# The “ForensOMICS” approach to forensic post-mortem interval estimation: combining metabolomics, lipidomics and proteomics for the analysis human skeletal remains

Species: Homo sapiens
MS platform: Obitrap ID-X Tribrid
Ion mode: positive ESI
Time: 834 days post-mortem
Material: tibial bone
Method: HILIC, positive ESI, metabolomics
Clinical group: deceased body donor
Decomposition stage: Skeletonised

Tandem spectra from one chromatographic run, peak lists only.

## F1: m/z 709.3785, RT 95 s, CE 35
327.080: 14 / 328.083: 9 /
383.143: 25 / 384.147: 23 /
439.206: 27 / 440.209: 43 /
495.269: 44 / 496.208: 2 /
496.272: 86 / 551.331: 15 /
552.335: 49 / 607.394: 10 /
608.398: 56 / 663.457: 6 /
664.360: 2 / 664.461: 100

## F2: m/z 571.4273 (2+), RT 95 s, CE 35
108.062: 8 / 108.124: 7 /
117.091: 7 / 124.407: 8 /
132.446: 7 / 133.085: 48 /
133.410: 8 / 134.088: 10 /
139.718: 8 / 154.366: 8 /
160.286: 7 / 163.029: 8 /
173.460: 100 / 177.111: 40 /
178.115: 7 / 183.242: 9 /
184.230: 10 / 212.051: 9 /
221.137: 13 / 242.858: 9 /
347.747: 10 / 369.793: 11 /
563.417: 11 / 563.919: 9 /
680.406: 10 / 804.278: 11 /
950.845: 10 / 1021.128: 11

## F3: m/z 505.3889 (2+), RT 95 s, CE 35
103.950: 19 / 103.969: 21 /
108.450: 25 / 109.441: 20 /
110.964: 24 / 126.235: 22 /
129.242: 27 / 133.085: 100 /
138.018: 31 / 139.524: 28 /
143.335: 30 / 146.427: 30 /
147.357: 62 / 147.366: 46 /
147.377: 33 / 152.413: 26 /
170.085: 25 / 173.461: 79 /
177.111: 37 / 221.639: 42 /
243.759: 34 / 246.125: 29 /
299.394: 34 / 305.126: 31 /
370.111: 37 / 694.218: 37

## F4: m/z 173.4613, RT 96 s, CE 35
55.096: 16 / 59.283: 12 /
65.781: 12 / 70.285: 12 /
79.470: 11 / 81.800: 13 /
81.808: 17 / 83.424: 11 /
93.006: 12 / 94.442: 13 /
96.068: 13 / 101.032: 12 /
173.464: 100

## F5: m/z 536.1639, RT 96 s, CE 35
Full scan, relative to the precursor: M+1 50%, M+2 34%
73.046: 7 / 91.057: 10 /
149.044: 18 / 167.055: 21 /
221.083: 4 / 223.063: 4 /
225.042: 5 / 239.094: 6 /
281.050: 18 / 283.029: 8 /
299.060: 100 / 344.975: 20 /
359.027: 10 / 415.035: 21 /
503.106: 21 / 519.137: 4 /
536.163: 2

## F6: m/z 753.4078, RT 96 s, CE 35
685.432: 2 / 696.348: 21 /
711.378: 5 / 712.380: 100 /
753.405: 9

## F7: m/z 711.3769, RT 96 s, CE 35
85.101: 5 / 87.044: 9 /
89.060: 37 / 115.962: 4 /
133.086: 20 / 163.094: 4 /
177.113: 13 / 323.886: 4 /
328.082: 7 / 383.140: 5 /
384.147: 14 / 385.149: 21 /
386.149: 6 / 440.209: 19 /
441.212: 32 / 442.215: 22 /
496.272: 25 / 497.275: 61 /
498.278: 52 / 526.122: 4 /
552.336: 9 / 553.338: 25 /
554.340: 40 / 609.400: 22 /
610.403: 45 / 665.463: 16 /
666.467: 100 / 711.384: 14

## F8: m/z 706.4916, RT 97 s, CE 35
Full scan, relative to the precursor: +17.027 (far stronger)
112.862: 7 / 159.084: 8 /
173.809: 7 / 327.080: 23 /
383.143: 38 / 395.101: 7 /
439.206: 63 / 495.269: 100 /
551.331: 62 / 607.394: 51 /
663.457: 86

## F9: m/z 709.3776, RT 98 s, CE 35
327.079: 9 / 328.083: 6 /
383.143: 15 / 384.147: 14 /
439.206: 19 / 440.209: 24 /
495.269: 23 / 496.272: 49 /
551.331: 10 / 552.335: 30 /
607.395: 9 / 608.398: 50 /
663.457: 6 / 664.461: 100

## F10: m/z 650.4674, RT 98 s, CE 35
147.116: 3 / 235.052: 3 /
236.054: 4 / 243.921: 3 /
247.999: 2 / 292.115: 3 /
306.761: 3 / 348.180: 5 /
349.181: 4 / 379.401: 3 /
437.459: 3 / 442.292: 4 /
443.297: 3 / 444.303: 3 /
599.675: 3 / 650.467: 100

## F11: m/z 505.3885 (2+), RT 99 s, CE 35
102.305: 7 / 108.513: 7 /
130.645: 9 / 133.085: 79 /
136.739: 8 / 144.658: 8 /
158.449: 12 / 173.459: 100 /
175.225: 9 / 177.111: 37 /
180.969: 10 / 199.124: 14 /
208.464: 9 / 221.137: 23 /
311.516: 11 / 322.491: 11 /
362.220: 27 / 377.187: 17 /
489.313: 13 / 591.356: 11 /
635.384: 13 / 695.595: 12

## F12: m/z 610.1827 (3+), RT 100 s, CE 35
149.044: 7 / 167.055: 3 /
173.459: 9 / 221.083: 11 /
239.094: 17 / 268.977: 4 /
281.050: 5 / 285.008: 24 /
285.278: 10 / 299.060: 29 /
343.320: 10 / 344.975: 5 /
355.069: 100 / 371.100: 5 /
373.080: 5 / 400.983: 3 /
415.036: 6 / 418.994: 9 /
489.053: 4 / 577.123: 4 /
593.496: 16 / 610.181: 47

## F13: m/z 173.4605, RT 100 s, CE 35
55.514: 46 / 68.102: 47 /
69.829: 45 / 101.162: 54 /
101.240: 44 / 101.274: 46 /
114.821: 56 / 147.335: 67 /
147.345: 70 / 147.354: 85 /
147.365: 80 / 147.374: 68 /
173.457: 100

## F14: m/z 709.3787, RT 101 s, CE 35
327.080: 12 / 328.083: 7 /
383.143: 21 / 384.147: 21 /
439.206: 26 / 440.209: 41 /
495.269: 40 / 496.208: 2 /
496.272: 86 / 551.331: 15 /
552.335: 47 / 607.394: 11 /
608.398: 56 / 663.457: 7 /
664.461: 100

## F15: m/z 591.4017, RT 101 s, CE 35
80.764: 6 / 96.749: 7 /
119.379: 7 / 121.597: 6 /
173.454: 21 / 173.463: 100 /
186.182: 7 / 219.738: 7 /
228.203: 8 / 231.378: 7 /
255.947: 7 / 258.537: 7 /
271.479: 7

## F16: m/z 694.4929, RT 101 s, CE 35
83.101: 30 / 87.043: 30 /
274.174: 27 / 297.907: 31 /
372.247: 35 / 383.141: 47 /
439.202: 45 / 472.228: 28 /
488.229: 28 / 495.265: 82 /
535.154: 31 / 607.393: 51 /
663.452: 100 / 671.287: 28

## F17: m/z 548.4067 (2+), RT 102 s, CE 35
117.090: 19 / 131.070: 13 /
133.085: 100 / 173.455: 41 /
173.465: 44 / 177.111: 39 /
219.122: 12 / 221.137: 17 /
264.268: 17 / 278.449: 10 /
283.173: 11 / 328.716: 12 /
341.341: 27 / 385.366: 13 /
406.190: 10 / 477.023: 11 /
538.901: 11 / 539.885: 10 /
542.545: 13 / 548.406: 27 /
723.434: 19 / 738.447: 18 /
740.461: 24 / 816.646: 10 /
820.469: 10 / 992.742: 98 /
993.748: 16 / 1078.778: 24

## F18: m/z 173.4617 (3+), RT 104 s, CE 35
78.101: 21 / 80.525: 17 /
83.708: 17 / 86.870: 17 /
91.054: 36 / 97.101: 17 /
112.070: 17 / 118.696: 16 /
120.435: 16 / 131.085: 100 /
145.100: 39 / 153.514: 17 /
155.357: 18 / 182.815: 19 /
223.770: 17

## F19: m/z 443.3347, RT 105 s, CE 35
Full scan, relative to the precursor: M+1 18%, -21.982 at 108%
117.090: 2 / 148.000: 1 /
196.959: 2 / 235.132: 1 /
443.333: 100

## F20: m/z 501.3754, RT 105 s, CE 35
80.907: 19 / 117.091: 19 /
133.101: 31 / 174.878: 18 /
356.756: 23 / 381.086: 17 /
501.376: 100

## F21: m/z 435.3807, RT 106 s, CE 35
69.884: 53 / 88.876: 56 /
89.059: 73 / 133.086: 100 /
358.929: 55

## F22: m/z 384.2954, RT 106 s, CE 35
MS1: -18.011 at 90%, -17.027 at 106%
70.922: 53 / 89.974: 64 /
107.004: 52 / 151.084: 49 /
247.186: 57 / 258.252: 55 /
299.033: 57 / 324.326: 100

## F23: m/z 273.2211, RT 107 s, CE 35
57.070: 100 / 71.085: 76 /
85.101: 35 / 91.054: 36 /
148.042: 32 / 154.976: 34 /
244.174: 38 / 257.189: 44

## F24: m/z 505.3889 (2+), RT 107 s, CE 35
102.067: 9 / 117.091: 9 /
124.080: 6 / 133.085: 100 /
155.098: 12 / 173.461: 10 /
177.112: 52 / 199.125: 19 /
221.138: 31 / 243.151: 8 /
265.164: 8 / 283.174: 7 /
341.340: 9 / 353.216: 6 /
362.221: 50 / 362.723: 9 /
385.367: 6 / 459.279: 9 /
496.875: 10 / 503.305: 17 /
547.330: 17 / 564.356: 6 /
591.356: 15 / 608.382: 9 /
635.382: 11 / 652.408: 8 /
696.435: 6 / 816.636: 9

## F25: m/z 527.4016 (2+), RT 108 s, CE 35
102.067: 6 / 117.091: 9 /
133.085: 100 / 134.089: 10 /
155.098: 7 / 177.112: 53 /
199.125: 16 / 221.138: 29 /
243.151: 9 / 265.164: 9 /
309.190: 7 / 341.341: 9 /
353.216: 6 / 384.235: 34 /
384.737: 10 / 385.367: 7 /
503.305: 8 / 510.407: 20 /
518.887: 10 / 519.389: 7 /
547.330: 12 / 591.356: 13 /
608.382: 8 / 635.382: 11 /
652.409: 10 / 679.407: 8 /
696.433: 10 / 860.659: 7

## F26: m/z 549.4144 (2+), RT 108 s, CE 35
117.091: 10 / 124.080: 7 /
133.085: 100 / 155.098: 7 /
177.112: 55 / 199.125: 18 /
221.138: 42 / 221.639: 6 /
243.151: 13 / 265.164: 9 /
309.190: 11 / 341.341: 11 /
385.367: 7 / 406.248: 25 /
406.749: 10 / 540.900: 12 /
541.402: 12 / 547.330: 11 /
591.356: 10 / 608.383: 9 /
635.382: 10 / 652.408: 11 /
679.408: 11 / 696.435: 9 /
723.433: 7 / 740.460: 8 /
860.661: 7 / 904.686: 10

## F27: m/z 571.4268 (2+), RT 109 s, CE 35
117.090: 12 / 133.085: 100 /
134.089: 22 / 173.459: 15 /
177.111: 48 / 178.115: 12 /
199.125: 13 / 199.626: 10 /
221.137: 19 / 221.639: 15 /
222.141: 9 / 283.175: 7 /
341.341: 7 / 373.232: 6 /
428.763: 9 / 429.264: 15 /
437.776: 8 / 555.435: 16 /
563.917: 17 / 564.417: 7 /
573.432: 19 / 636.389: 7 /
698.443: 6 / 741.467: 6 /
742.467: 6 / 906.695: 14 /
950.719: 9 / 994.748: 10

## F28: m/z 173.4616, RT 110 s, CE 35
59.049: 100 / 63.962: 17 /
106.042: 17 / 134.868: 16

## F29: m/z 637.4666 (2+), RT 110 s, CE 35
117.090: 15 / 131.070: 7 /
133.085: 100 / 134.089: 6 /
173.463: 10 / 175.096: 6 /
177.111: 44 / 199.124: 12 /
221.137: 31 / 243.151: 7 /
265.164: 6 / 283.175: 7 /
309.189: 6 / 341.340: 12 /
353.216: 7 / 385.367: 14 /
628.952: 10 / 629.456: 16 /
637.466: 6 / 696.437: 6 /
723.437: 6 / 740.461: 8 /
784.488: 6 / 828.514: 10 /
872.535: 6 / 993.745: 7 /
1036.765: 8 / 1080.792: 8

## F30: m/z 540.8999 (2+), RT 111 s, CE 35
117.090: 6 / 124.884: 6 /
131.069: 6 / 133.085: 100 /
134.089: 10 / 157.905: 8 /
173.461: 28 / 177.111: 52 /
199.124: 12 / 221.137: 25 /
232.142: 6 / 238.442: 8 /
241.216: 9 / 241.602: 7 /
243.151: 8 / 244.037: 6 /
248.871: 7 / 261.514: 7 /
341.341: 9 / 385.368: 9 /
406.247: 11 / 524.383: 9 /
524.422: 15 / 528.956: 8 /
591.356: 8 / 679.409: 9 /
1015.634: 8 / 1036.767: 25

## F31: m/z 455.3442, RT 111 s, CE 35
71.085: 26 / 89.059: 100 /
111.137: 25 / 117.132: 28 /
133.085: 55 / 145.993: 25 /
232.987: 26

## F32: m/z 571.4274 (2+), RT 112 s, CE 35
117.090: 12 / 133.085: 100 /
173.460: 54 / 177.111: 43 /
185.176: 5 / 199.124: 9 /
201.156: 5 / 207.039: 6 /
221.138: 17 / 265.164: 6 /
280.625: 5 / 306.213: 5 /
341.341: 7 / 403.678: 6 /
428.262: 21 / 436.775: 21 /
562.914: 9 / 608.383: 9 /
635.382: 6 / 737.186: 6 /
740.461: 9 / 772.342: 6 /
784.487: 7 / 860.667: 8 /
872.727: 7 / 904.688: 7 /
992.739: 12 / 1038.281: 7

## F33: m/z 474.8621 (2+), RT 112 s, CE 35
95.556: 8 / 96.292: 8 /
96.585: 9 / 96.614: 7 /
102.067: 10 / 111.516: 10 /
113.157: 10 / 115.766: 12 /
116.148: 13 / 119.370: 12 /
128.169: 12 / 133.085: 100 /
146.136: 14 / 147.342: 15 /
147.353: 25 / 147.362: 22 /
147.372: 19 / 173.462: 25 /
177.111: 45 / 202.295: 13 /
205.518: 13 / 221.137: 21 /
225.113: 16 / 244.406: 14 /
454.651: 18 / 459.279: 84 /
472.018: 17 / 511.617: 16

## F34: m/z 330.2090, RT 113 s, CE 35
74.035: 34 / 95.057: 28 /
97.002: 29 / 98.984: 100 /
159.797: 28 / 173.963: 29 /
195.782: 27 / 267.812: 26

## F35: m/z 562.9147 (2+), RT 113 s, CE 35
106.299: 7 / 106.950: 7 /
117.090: 16 / 131.070: 13 /
133.085: 100 / 143.992: 7 /
147.330: 9 / 147.338: 11 /
147.349: 15 / 147.359: 18 /
147.368: 15 / 147.379: 8 /
173.456: 17 / 173.463: 13 /
174.677: 9 / 177.111: 54 /
181.082: 8 / 199.124: 27 /
221.137: 30 / 231.240: 10 /
243.151: 11 / 265.164: 13 /
287.714: 9 / 319.085: 10 /
344.886: 10 / 353.214: 11 /
406.247: 13 / 1080.788: 20

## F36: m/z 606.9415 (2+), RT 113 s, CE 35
112.854: 5 / 117.091: 12 /
120.525: 7 / 120.535: 6 /
133.085: 100 / 147.518: 7 /
153.823: 6 / 154.276: 7 /
157.513: 8 / 162.952: 8 /
173.461: 46 / 177.111: 49 /
199.125: 10 / 210.337: 7 /
221.138: 26 / 224.662: 8 /
243.151: 10 / 249.689: 8 /
272.216: 8 / 335.977: 7 /
341.341: 9 / 353.218: 11 /
376.305: 9 / 696.441: 12 /
972.375: 9 / 1168.846: 27

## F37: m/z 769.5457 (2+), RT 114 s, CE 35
131.070: 8 / 133.085: 100 /
134.089: 8 / 173.456: 10 /
173.465: 11 / 177.111: 46 /
199.124: 18 / 221.137: 31 /
243.151: 7 / 265.163: 7 /
309.189: 8 / 341.341: 20 /
353.217: 8 / 385.368: 13 /
761.030: 8 / 761.532: 19 /
769.544: 31 / 960.591: 11 /
1005.619: 7 / 1048.643: 7 /
1081.791: 6 / 1168.847: 9 /
1213.869: 8 / 1256.899: 8 /
1257.904: 9 / 1300.921: 6 /
1301.927: 7 / 1345.954: 10

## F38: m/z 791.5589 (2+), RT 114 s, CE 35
133.085: 100 / 134.089: 12 /
161.117: 7 / 173.460: 26 /
175.096: 8 / 177.111: 56 /
199.124: 12 / 221.137: 27 /
229.651: 7 / 283.174: 7 /
309.190: 9 / 341.340: 13 /
353.217: 7 / 385.367: 9 /
397.242: 7 / 775.564: 7 /
783.546: 13 / 784.048: 17 /
917.567: 9 / 1049.646: 7 /
1169.850: 9 / 1213.876: 8 /
1257.900: 9 / 1301.930: 11 /
1302.931: 7 / 1345.951: 10 /
1346.956: 8 / 1434.006: 7

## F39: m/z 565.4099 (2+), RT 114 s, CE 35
117.090: 13 / 121.064: 11 /
133.085: 100 / 147.080: 13 /
147.352: 17 / 147.362: 16 /
147.372: 15 / 173.459: 22 /
177.111: 68 / 221.137: 27 /
225.126: 11 / 243.151: 14 /
265.165: 12 / 282.278: 28 /
310.309: 29 / 329.304: 11 /
353.215: 12 / 367.977: 12 /
373.217: 13 / 548.287: 21 /
556.897: 12 / 560.469: 12 /
634.405: 12 / 740.461: 13 /
904.542: 20 / 991.576: 13 /
1008.605: 71 / 1009.607: 33

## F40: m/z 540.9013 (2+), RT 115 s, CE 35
117.091: 12 / 126.751: 6 /
133.085: 100 / 133.869: 6 /
139.081: 6 / 139.842: 6 /
153.355: 6 / 155.098: 12 /
156.116: 6 / 173.460: 29 /
177.112: 47 / 199.124: 14 /
211.641: 8 / 221.138: 19 /
223.237: 7 / 273.158: 8 /
283.174: 10 / 324.808: 9 /
327.200: 25 / 350.325: 8 /
377.194: 8 / 385.367: 9 /
406.247: 9 / 534.577: 7 /
547.333: 10 / 595.538: 10 /
631.728: 8 / 1041.611: 9

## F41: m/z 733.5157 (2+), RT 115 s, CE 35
133.085: 100 / 134.089: 7 /
173.462: 33 / 177.111: 53 /
199.124: 15 / 221.138: 29 /
229.651: 9 / 265.164: 7 /
309.189: 8 / 313.309: 19 /
353.216: 8 / 357.336: 10 /
725.004: 9 / 725.504: 18 /
733.518: 27 / 784.487: 7 /
828.512: 6 / 1004.616: 8 /
1005.619: 6 / 1049.647: 7 /
1052.762: 6 / 1053.772: 6 /
1096.788: 9 / 1097.790: 6 /
1140.816: 7 / 1141.821: 8 /
1184.843: 7 / 1317.925: 6

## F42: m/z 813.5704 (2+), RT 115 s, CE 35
173.462: 49 / 177.111: 100 /
199.124: 32 / 207.638: 16 /
221.137: 79 / 229.651: 15 /
243.150: 17 / 265.163: 18 /
283.174: 19 / 309.190: 17 /
341.341: 34 / 353.216: 22 /
385.367: 35 / 397.242: 17 /
805.056: 22 / 805.559: 33 /
813.570: 94 / 1004.614: 15 /
1048.643: 17 / 1092.671: 18 /
1136.697: 17 / 1213.871: 18 /
1256.896: 16 / 1257.901: 18 /
1300.925: 16 / 1301.926: 21 /
1345.952: 19 / 1389.984: 15

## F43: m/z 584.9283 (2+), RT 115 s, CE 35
117.091: 17 / 133.085: 100 /
134.089: 9 / 147.356: 14 /
147.365: 9 / 172.952: 8 /
173.457: 11 / 177.111: 56 /
180.705: 8 / 199.125: 12 /
216.167: 8 / 221.138: 32 /
265.164: 11 / 283.173: 10 /
294.819: 8 / 307.954: 9 /
341.341: 15 / 353.217: 9 /
385.369: 10 / 439.059: 9 /
507.276: 9 / 696.432: 14 /
723.436: 10 / 874.121: 8 /
926.584: 9 / 1124.816: 22 /
1139.329: 10 / 1161.037: 8

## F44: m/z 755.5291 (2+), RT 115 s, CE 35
131.070: 8 / 133.085: 100 /
173.454: 8 / 173.463: 27 /
177.111: 54 / 199.124: 15 /
221.138: 29 / 229.651: 10 /
243.151: 9 / 251.664: 7 /
309.190: 8 / 313.309: 18 /
357.336: 10 / 397.242: 8 /
635.394: 11 / 747.013: 7 /
747.517: 16 / 755.530: 37 /
917.559: 9 / 1004.620: 11 /
1048.644: 7 / 1052.763: 8 /
1092.672: 6 / 1136.704: 6 /
1184.839: 9 / 1185.844: 9 /
1272.891: 8 / 1317.922: 8

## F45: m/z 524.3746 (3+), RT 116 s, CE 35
133.085: 100 / 147.356: 8 /
147.366: 7 / 173.464: 10 /
177.111: 55 / 178.114: 5 /
199.124: 14 / 207.638: 5 /
221.137: 32 / 243.150: 9 /
259.278: 5 / 265.163: 6 /
283.174: 10 / 313.310: 7 /
333.184: 5 / 353.215: 5 /
357.336: 8 / 507.422: 10 /
547.330: 10 / 563.940: 5 /
608.380: 6 / 619.092: 5 /
634.225: 5 / 635.386: 6 /
777.538: 5 / 788.604: 6 /
828.515: 7 / 876.660: 9

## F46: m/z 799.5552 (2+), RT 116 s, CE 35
133.085: 100 / 173.455: 41 /
173.465: 36 / 175.096: 8 /
177.112: 54 / 199.124: 12 /
207.637: 8 / 221.138: 18 /
229.649: 8 / 243.151: 8 /
251.664: 8 / 313.309: 11 /
353.217: 13 / 357.336: 11 /
791.035: 13 / 791.540: 18 /
799.553: 43 / 1004.617: 10 /
1052.762: 7 / 1092.663: 8 /
1136.692: 8 / 1137.706: 8 /
1140.816: 14 / 1228.870: 12 /
1229.879: 10 / 1273.896: 11 /
1360.948: 7 / 1361.955: 9

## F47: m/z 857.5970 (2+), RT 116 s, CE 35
173.457: 100 / 173.466: 44 /
177.111: 40 / 214.893: 7 /
221.138: 9 / 235.264: 8 /
265.164: 11 / 291.375: 9 /
341.341: 14 / 363.583: 9 /
373.806: 9 / 433.435: 9 /
475.262: 8 / 681.963: 9 /
850.083: 12 / 853.718: 10 /
1534.496: 10

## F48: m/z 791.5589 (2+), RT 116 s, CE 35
133.085: 65 / 134.089: 17 /
148.359: 16 / 156.370: 16 /
173.458: 100 / 175.251: 18 /
177.111: 19 / 178.115: 19 /
200.634: 21 / 221.137: 19 /
233.534: 18 / 261.291: 19 /
282.720: 22 / 315.656: 19 /
390.153: 23 / 454.271: 23 /
468.412: 22 / 483.995: 21 /
793.067: 42 / 793.561: 35 /
1561.883: 28

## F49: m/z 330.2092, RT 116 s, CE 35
98.984: 100 / 153.977: 84 /
155.040: 75 / 243.228: 91 /
271.134: 86 / 298.294: 92

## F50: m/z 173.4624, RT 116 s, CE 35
51.060: 86 / 69.990: 80 /
117.935: 100 / 168.846: 88

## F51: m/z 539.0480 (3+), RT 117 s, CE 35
134.089: 10 / 155.098: 19 /
173.453: 11 / 173.462: 50 /
175.096: 11 / 177.111: 100 /
199.125: 35 / 221.138: 80 /
243.150: 17 / 269.283: 9 /
273.678: 10 / 283.174: 19 /
309.189: 13 / 313.309: 22 /
341.775: 12 / 353.216: 16 /
357.336: 19 / 371.227: 12 /
397.242: 10 / 635.386: 16 /
679.417: 12 / 689.488: 10 /
696.436: 14 / 723.438: 12 /
784.485: 10 / 828.519: 10 /
832.632: 11 / 876.649: 9
